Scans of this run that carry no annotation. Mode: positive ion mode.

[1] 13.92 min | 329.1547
VERY STRONG [>50%]:
329.1570
STRONG [15-50%]:
158.9653, 251.0196, 263.8893, 327.2227
MEDIUM [4-15%]:
123.1194, 220.1761, 239.8706, 259.0969, 270.2753

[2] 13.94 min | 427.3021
VERY STRONG [>50%]:
427.3007
MEDIUM [4-15%]:
101.0524, 115.9703, 134.9960, 161.0947, 163.1131, 165.0929, 283.0850, 304.2196, 425.2114

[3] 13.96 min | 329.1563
VERY STRONG [>50%]:
329.1551
MEDIUM [4-15%]:
137.0558, 156.1061, 158.9647, 238.8816, 253.2145, 265.8860, 287.3233, 316.7144, 327.2706

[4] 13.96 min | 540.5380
VERY STRONG [>50%]:
522.5233, 540.5367
STRONG [15-50%]:
142.9397, 256.2646, 266.2825, 282.2798, 284.2958, 285.2946, 523.5283, 537.5376

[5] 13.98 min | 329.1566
VERY STRONG [>50%]:
329.1576
STRONG [15-50%]:
199.0522, 236.8893, 240.8737, 262.0612, 280.9105, 281.8969, 282.9119
MEDIUM [4-15%]:
209.0747, 232.8685

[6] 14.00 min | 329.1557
VERY STRONG [>50%]:
329.1574
MEDIUM [4-15%]:
117.9583, 225.1162, 257.1878, 263.9003, 280.9056, 283.1370, 327.1946, 327.2457, 327.3850

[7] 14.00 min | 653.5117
VERY STRONG [>50%]:
653.5114
MEDIUM [4-15%]:
324.1295, 651.5381
WEAK [<4%]:
87.0427, 210.0749, 247.1667, 393.3843, 527.2983, 650.4630, 651.2382

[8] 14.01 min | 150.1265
VERY STRONG [>50%]:
150.1271
STRONG [15-50%]:
80.9463
MEDIUM [4-15%]:
109.0775, 121.0763, 124.0919

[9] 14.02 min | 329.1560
VERY STRONG [>50%]:
329.1566
STRONG [15-50%]:
283.1521, 327.2481
MEDIUM [4-15%]:
117.9566, 163.1097, 205.8895, 263.8806, 270.9797, 304.9178, 327.1676

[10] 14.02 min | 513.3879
VERY STRONG [>50%]:
513.3895
STRONG [15-50%]:
133.0221, 147.0387
MEDIUM [4-15%]:
101.0787, 115.0773, 411.3170, 511.1508, 511.2217, 511.5562
WEAK [<4%]:
214.2498

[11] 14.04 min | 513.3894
VERY STRONG [>50%]:
513.3915
STRONG [15-50%]:
133.0239, 147.0387
MEDIUM [4-15%]:
179.1393, 268.0797, 282.2771, 425.3368, 510.4206, 510.5468, 511.2003

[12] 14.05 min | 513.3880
VERY STRONG [>50%]:
513.3879
STRONG [15-50%]:
133.0223
MEDIUM [4-15%]:
147.0379, 300.2871, 510.5464, 511.5670
WEAK [<4%]:
282.2588, 319.1626, 399.2663, 510.3449

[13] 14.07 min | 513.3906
VERY STRONG [>50%]:
513.3919
STRONG [15-50%]:
133.0240
MEDIUM [4-15%]:
282.2791, 300.2880, 510.4037, 510.5530
WEAK [<4%]:
337.1948, 425.3273, 486.7981, 510.3607

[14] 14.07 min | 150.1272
VERY STRONG [>50%]:
150.1253
STRONG [15-50%]:
135.1046
MEDIUM [4-15%]:
82.9388, 108.9631, 131.0901

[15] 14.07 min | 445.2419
VERY STRONG [>50%]:
445.2412
MEDIUM [4-15%]:
80.9494, 106.0481, 193.1202, 279.1721, 303.1544, 356.1696, 443.3098, 443.3365, 443.7154

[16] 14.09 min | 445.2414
VERY STRONG [>50%]:
445.2383
STRONG [15-50%]:
443.3345
MEDIUM [4-15%]:
177.0490, 226.0531, 312.1462, 313.3250, 341.1885, 362.9592, 399.2275, 400.2127

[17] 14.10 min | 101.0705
VERY STRONG [>50%]:
101.0712
MEDIUM [4-15%]:
97.9840

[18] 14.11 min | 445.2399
VERY STRONG [>50%]:
445.2424
MEDIUM [4-15%]:
153.1598, 165.0859, 177.0883, 221.1441, 399.2321, 400.2626, 413.3026, 443.2800, 443.3381

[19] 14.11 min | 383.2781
VERY STRONG [>50%]:
383.2786
MEDIUM [4-15%]:
151.1442, 173.8798, 183.0404, 190.8976, 207.9653, 297.1758, 339.3308, 381.2882, 381.3116

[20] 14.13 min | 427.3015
VERY STRONG [>50%]:
427.3058
STRONG [15-50%]:
425.2923
MEDIUM [4-15%]:
90.9587, 137.0684, 149.1411, 165.0877, 166.0916, 195.0469, 285.3148, 425.2059

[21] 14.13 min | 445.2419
VERY STRONG [>50%]:
445.2424
STRONG [15-50%]:
443.2967
MEDIUM [4-15%]:
139.0612, 158.9665, 165.0913, 227.1245, 260.1370, 283.1463, 399.2317, 443.3369

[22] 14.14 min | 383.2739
VERY STRONG [>50%]:
383.2751
MEDIUM [4-15%]:
88.0480, 145.0877, 179.1008, 283.1431, 321.2407, 338.3413, 381.1657, 381.2270, 381.2610

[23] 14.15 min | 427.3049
VERY STRONG [>50%]:
427.3024
MEDIUM [4-15%]:
90.0653, 139.9822, 159.1001, 178.0953, 304.2217, 410.4049, 425.1382, 425.2292, 425.3462

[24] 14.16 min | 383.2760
VERY STRONG [>50%]:
383.2754
MEDIUM [4-15%]:
80.9486, 117.9662, 133.9738, 215.1641, 255.1219, 357.8898, 358.1721, 381.1875, 381.2341

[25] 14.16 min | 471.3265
VERY STRONG [>50%]:
471.3295
STRONG [15-50%]:
450.8069
MEDIUM [4-15%]:
85.0267, 208.0432, 300.2869, 408.3186, 425.2423, 425.2756, 457.4553, 468.9886

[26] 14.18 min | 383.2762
VERY STRONG [>50%]:
383.2754
MEDIUM [4-15%]:
80.9493, 113.1377, 168.0272, 172.9596, 203.1270, 211.0866, 243.2148, 350.1952, 357.9860

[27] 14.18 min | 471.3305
VERY STRONG [>50%]:
471.3287
MEDIUM [4-15%]:
101.0685, 145.0505, 225.2449, 333.1594, 425.0699, 468.5421
WEAK [<4%]:
310.1090, 427.0878, 468.4533

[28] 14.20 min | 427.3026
VERY STRONG [>50%]:
427.3027
MEDIUM [4-15%]:
90.9733, 165.0910, 172.0871, 177.0884, 187.1104, 425.2173
WEAK [<4%]:
171.1207, 213.1634, 425.2829

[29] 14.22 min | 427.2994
VERY STRONG [>50%]:
427.3045
MEDIUM [4-15%]:
159.1206, 165.0843, 175.1151, 219.1379, 239.1246, 374.6600, 425.2136, 425.2755, 425.3235

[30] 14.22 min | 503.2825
VERY STRONG [>50%]:
503.2828
MEDIUM [4-15%]:
92.9493, 184.8881, 248.0968, 389.1285, 399.2367, 457.2764, 500.4850, 501.3356, 501.5109

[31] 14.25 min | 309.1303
VERY STRONG [>50%]:
309.1277
MEDIUM [4-15%]:
114.1233, 128.0723, 174.8994, 175.1098, 181.1603, 263.1110, 291.2767, 307.1460, 307.1807

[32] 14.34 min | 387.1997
VERY STRONG [>50%]:
387.1985
STRONG [15-50%]:
385.2568
MEDIUM [4-15%]:
151.1462, 183.0379, 217.0154, 218.8490, 241.1071, 243.0197, 283.1514, 341.1959

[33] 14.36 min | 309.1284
VERY STRONG [>50%]:
309.1303
MEDIUM [4-15%]:
97.1055, 140.0693, 163.0775, 170.0490, 249.2555, 261.0847, 268.3031, 280.1174
WEAK [<4%]:
80.9460

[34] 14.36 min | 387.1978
VERY STRONG [>50%]:
387.1966
STRONG [15-50%]:
341.1882, 385.2596
MEDIUM [4-15%]:
115.9687, 166.9878, 216.9245, 271.0799, 344.0624, 364.9798, 384.2781

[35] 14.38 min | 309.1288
VERY STRONG [>50%]:
309.1286
MEDIUM [4-15%]:
80.9467, 85.0998, 140.9743, 163.0843, 172.0360, 221.1508, 223.0612, 240.9618, 307.2146

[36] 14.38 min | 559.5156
VERY STRONG [>50%]:
559.5189
MEDIUM [4-15%]:
294.2833, 295.2790, 515.3148
WEAK [<4%]:
87.0447, 294.2569, 333.3254, 445.5386, 457.2604, 557.3967

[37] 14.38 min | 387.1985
VERY STRONG [>50%]:
385.2580, 387.1973
MEDIUM [4-15%]:
96.0883, 166.9841, 228.8761, 247.0089, 283.1458, 341.1970, 343.1893, 385.1996

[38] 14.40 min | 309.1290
VERY STRONG [>50%]:
111.1178, 140.8994, 141.9738, 243.9382, 270.8682, 302.9674
STRONG [15-50%]:
265.1437, 307.2898

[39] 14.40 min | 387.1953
VERY STRONG [>50%]:
385.2555, 387.1977
STRONG [15-50%]:
341.1904
MEDIUM [4-15%]:
75.0428, 82.9432, 163.0294, 164.0022, 237.0460, 307.1850, 385.2019

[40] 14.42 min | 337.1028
VERY STRONG [>50%]:
337.1065
STRONG [15-50%]:
335.2210
MEDIUM [4-15%]:
134.9909, 143.0128, 165.0523, 190.8998, 245.8509, 270.2399, 291.1829, 296.2973

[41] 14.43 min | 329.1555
VERY STRONG [>50%]:
329.1537
MEDIUM [4-15%]:
158.9629, 219.2136, 230.8888, 232.8949, 236.9151, 262.8878, 283.1348, 305.0063, 327.1677

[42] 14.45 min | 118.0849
VERY STRONG [>50%]:
118.0850
WEAK [<4%]:
76.9319

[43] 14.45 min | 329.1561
VERY STRONG [>50%]:
329.1551
STRONG [15-50%]:
263.8971
MEDIUM [4-15%]:
98.9183, 163.9661, 193.8601, 236.8759, 245.8815, 253.9058, 262.8950, 286.9062

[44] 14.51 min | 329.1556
VERY STRONG [>50%]:
329.1579
MEDIUM [4-15%]:
90.9786, 107.9660, 190.8807, 247.1736, 283.1644, 286.9773, 291.0758, 327.1826, 327.2479

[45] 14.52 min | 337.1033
VERY STRONG [>50%]:
337.1009
STRONG [15-50%]:
335.2175
MEDIUM [4-15%]:
90.9767, 152.1091, 174.9719, 263.0817, 306.9633, 316.1532, 335.1655, 335.3032

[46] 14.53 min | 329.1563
VERY STRONG [>50%]:
329.1541
MEDIUM [4-15%]:
90.9774, 194.8675, 240.2707, 263.8896, 268.9625, 283.1561, 286.3141, 295.2458, 305.0056

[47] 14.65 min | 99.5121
VERY STRONG [>50%]:
97.0082
STRONG [15-50%]:
88.0039, 98.0072
MEDIUM [4-15%]:
79.0008, 92.9495, 97.9907
WEAK [<4%]:
74.9383, 91.0043, 97.1051

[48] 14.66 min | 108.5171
VERY STRONG [>50%]:
98.0133
STRONG [15-50%]:
88.0045, 96.0088, 106.0140
MEDIUM [4-15%]:
79.0047, 87.0038, 89.0082, 97.0074, 101.0056, 106.0607

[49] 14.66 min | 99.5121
VERY STRONG [>50%]:
97.0094
STRONG [15-50%]:
88.0035
MEDIUM [4-15%]:
78.9973, 89.0031, 98.0065
WEAK [<4%]:
74.9402, 76.9322, 79.9995, 87.0025, 92.9498

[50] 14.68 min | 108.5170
VERY STRONG [>50%]:
96.0088, 98.0125
STRONG [15-50%]:
87.0040, 105.0133, 106.0153
MEDIUM [4-15%]:
86.0019, 89.0092, 91.0582, 97.0075, 101.0126

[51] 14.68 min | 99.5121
VERY STRONG [>50%]:
97.0094
STRONG [15-50%]:
87.0044, 88.0049
MEDIUM [4-15%]:
98.0072
WEAK [<4%]:
77.9994, 78.9969, 83.9960, 89.0013, 96.0099, 96.8703

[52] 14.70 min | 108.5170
VERY STRONG [>50%]:
87.0035, 96.0098
STRONG [15-50%]:
98.0128
MEDIUM [4-15%]:
84.0041, 86.0070, 95.0147, 97.0146, 97.0277, 99.0161, 99.9463

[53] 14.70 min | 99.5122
VERY STRONG [>50%]:
97.0094
STRONG [15-50%]:
87.0037, 88.0040, 98.0063
MEDIUM [4-15%]:
77.9975, 79.1117, 88.9981, 90.9457, 92.9984, 96.0099

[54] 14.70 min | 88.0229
VERY STRONG [>50%]:
85.0053, 86.0078
STRONG [15-50%]:
78.0364

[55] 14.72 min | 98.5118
VERY STRONG [>50%]:
87.0045, 96.0094, 97.0094
STRONG [15-50%]:
88.0010
MEDIUM [4-15%]:
79.0174, 88.9519, 89.0007, 90.9450, 95.9780, 96.0959

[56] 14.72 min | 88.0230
VERY STRONG [>50%]:
77.9991, 85.0079
STRONG [15-50%]:
84.0059

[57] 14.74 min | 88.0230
VERY STRONG [>50%]:
86.0045

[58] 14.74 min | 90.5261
VERY STRONG [>50%]:
87.0042, 88.0238
MEDIUM [4-15%]:
78.0012, 79.0149, 86.8927, 87.0269, 87.0752, 88.0040, 89.0023

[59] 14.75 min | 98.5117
VERY STRONG [>50%]:
87.0039, 96.0089
STRONG [15-50%]:
97.0088
MEDIUM [4-15%]:
86.0065, 86.9452, 88.0021, 89.9371, 90.0064, 90.9489, 95.0210

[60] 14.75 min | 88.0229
VERY STRONG [>50%]:
78.0001, 86.0048

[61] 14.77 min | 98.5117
VERY STRONG [>50%]:
87.0039, 96.0085
MEDIUM [4-15%]:
79.0003, 86.0072, 88.0038, 88.0222, 90.9466, 94.9908, 97.0088
WEAK [<4%]:
77.9984

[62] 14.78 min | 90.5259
VERY STRONG [>50%]:
87.0041
STRONG [15-50%]:
88.0228
MEDIUM [4-15%]:
79.0181, 88.0037
WEAK [<4%]:
77.9988, 79.0020, 82.1167, 82.9955, 86.9755, 87.0978

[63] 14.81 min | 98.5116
VERY STRONG [>50%]:
87.0037, 96.0093
MEDIUM [4-15%]:
77.9997, 86.0065, 90.9484, 97.0089
WEAK [<4%]:
82.9952, 85.9303

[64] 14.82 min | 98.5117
VERY STRONG [>50%]:
87.0044, 96.0091
MEDIUM [4-15%]:
77.9985, 90.9467, 97.0097
WEAK [<4%]:
82.9992, 88.9493, 95.0105

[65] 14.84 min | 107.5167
VERY STRONG [>50%]:
86.0067, 95.0119, 96.0112
STRONG [15-50%]:
87.0037, 90.8924, 99.0129, 99.9479, 105.0167

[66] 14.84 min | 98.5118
VERY STRONG [>50%]:
87.0043, 96.0089
MEDIUM [4-15%]:
77.9986, 95.0126, 97.0090
WEAK [<4%]:
86.0077, 90.9453, 95.9791

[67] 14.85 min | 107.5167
VERY STRONG [>50%]:
86.0073, 95.0113, 104.0183
STRONG [15-50%]:
77.9942, 78.9812, 87.0043, 88.9527
MEDIUM [4-15%]:
88.0082, 90.9518, 98.0138

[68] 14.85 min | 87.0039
VERY STRONG [>50%]:
87.0044
STRONG [15-50%]:
77.0005, 85.0748

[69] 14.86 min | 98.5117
VERY STRONG [>50%]:
87.0043, 96.0090
MEDIUM [4-15%]:
78.0009, 90.9478, 97.0084
WEAK [<4%]:
86.0067, 95.0123

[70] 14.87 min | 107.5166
VERY STRONG [>50%]:
86.0055, 87.0028, 95.0106
STRONG [15-50%]:
88.9537, 95.0320, 96.0078, 97.0122, 97.9536, 98.0154
MEDIUM [4-15%]:
104.0193

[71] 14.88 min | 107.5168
VERY STRONG [>50%]:
86.0048
STRONG [15-50%]:
87.0030, 95.0103, 96.0098, 97.0091, 98.0132
MEDIUM [4-15%]:
87.0500, 89.9525, 93.0166, 99.0130

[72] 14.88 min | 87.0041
VERY STRONG [>50%]:
87.0053
STRONG [15-50%]:
85.0074
MEDIUM [4-15%]:
77.4995

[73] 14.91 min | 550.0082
VERY STRONG [>50%]:
526.9917
STRONG [15-50%]:
115.9577, 133.9692, 527.4926
MEDIUM [4-15%]:
247.9305, 525.9964, 527.9914, 538.4944
WEAK [<4%]:
321.9300, 526.4877

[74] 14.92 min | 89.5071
VERY STRONG [>50%]:
87.0043
MEDIUM [4-15%]:
78.0004, 86.0054
WEAK [<4%]:
88.0034

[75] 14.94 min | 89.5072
VERY STRONG [>50%]:
87.0040
MEDIUM [4-15%]:
77.9992
WEAK [<4%]:
86.0054

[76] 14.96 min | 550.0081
VERY STRONG [>50%]:
526.9949, 538.4976
STRONG [15-50%]:
115.9603, 527.4902, 538.4474, 538.9979, 539.5040
MEDIUM [4-15%]:
526.8893, 537.9995, 540.4865

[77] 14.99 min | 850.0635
VERY STRONG [>50%]:
808.0056, 850.0522
STRONG [15-50%]:
675.9858, 808.9982
MEDIUM [4-15%]:
245.9398, 299.9282, 543.9598, 563.9597, 655.9701, 807.9201

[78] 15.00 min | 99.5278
VERY STRONG [>50%]:
87.0042, 96.0092
MEDIUM [4-15%]:
77.9996, 90.9474, 97.0090

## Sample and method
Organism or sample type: Mus musculus
Mass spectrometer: maXis
Preparation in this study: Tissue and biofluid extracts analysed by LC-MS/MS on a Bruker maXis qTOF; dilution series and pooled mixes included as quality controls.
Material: feces
Treatment: poly I:C, no Streptococcus
Data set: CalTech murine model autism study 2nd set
